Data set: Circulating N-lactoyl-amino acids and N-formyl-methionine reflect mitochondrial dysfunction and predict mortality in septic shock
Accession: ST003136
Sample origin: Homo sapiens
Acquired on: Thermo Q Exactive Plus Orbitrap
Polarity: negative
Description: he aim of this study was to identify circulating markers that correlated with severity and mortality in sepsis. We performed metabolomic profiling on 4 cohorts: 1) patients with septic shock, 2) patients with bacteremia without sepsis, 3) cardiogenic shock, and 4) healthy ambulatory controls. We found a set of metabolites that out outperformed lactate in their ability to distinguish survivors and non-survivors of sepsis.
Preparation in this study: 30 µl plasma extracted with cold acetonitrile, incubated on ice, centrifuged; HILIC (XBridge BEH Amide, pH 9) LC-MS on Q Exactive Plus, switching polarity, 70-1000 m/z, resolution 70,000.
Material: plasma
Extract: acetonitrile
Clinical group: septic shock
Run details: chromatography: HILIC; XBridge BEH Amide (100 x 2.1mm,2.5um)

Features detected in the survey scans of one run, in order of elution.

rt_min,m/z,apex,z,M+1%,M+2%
2.96,269.089,3.4e5,-,-,-
2.96,535.169,2.1e5,1,25,-
2.96,261.024,1.7e5,-,-,-
2.96,398.078,1.6e5,-,-,-
2.96,87.012,1.5e5,-,-,-
2.96,362.078,1.5e5,-,-,-
2.96,108.020,1.2e5,-,-,-
2.96,132.075,1.1e5,-,-,-
2.96,118.062,8.3e4,-,-,-
2.96,216.092,7.5e4,-,-,-
2.96,242.052,7.5e4,-,-,-
2.96,435.083,5.9e4,-,-,-
2.96,236.004,5.8e4,-,-,-
2.96,79.957,4.0e4,-,-,-
2.96,651.217,3.7e4,-,-,-
2.96,156.005,3.4e4,-,-,-
2.98,152.023,9.5e5,1,7,-
2.98,419.109,4.6e5,1,20,-
2.98,92.035,2.8e5,-,-,-
2.98,427.151,1.4e5,-,-,-
2.98,247.014,9.7e4,-,-,-
2.98,91.040,9.4e4,-,-,-
2.98,484.116,9.2e4,-,-,-
2.98,543.171,8.4e4,-,-,-
2.98,527.190,8.1e4,-,-,-
2.98,425.155,5.5e4,-,-,-
2.98,136.040,5.1e4,-,-,-
2.98,291.071,4.9e4,-,-,-
3.00,85.005,9.3e5,-,-,-
3.00,214.022,6.7e5,1,7,-
3.00,103.004,4.3e5,-,-,-
3.00,250.951,3.2e5,-,-,-
3.00,151.031,3.0e5,-,-,-
3.00,147.066,2.9e5,-,-,-
3.00,325.042,1.6e5,-,-,-
3.00,112.986,1.4e5,-,-,-
3.00,179.038,1.3e5,-,-,-
3.00,125.025,1.3e5,-,-,-
3.00,304.056,1.1e5,-,-,-
3.00,236.042,1.0e5,-,-,-
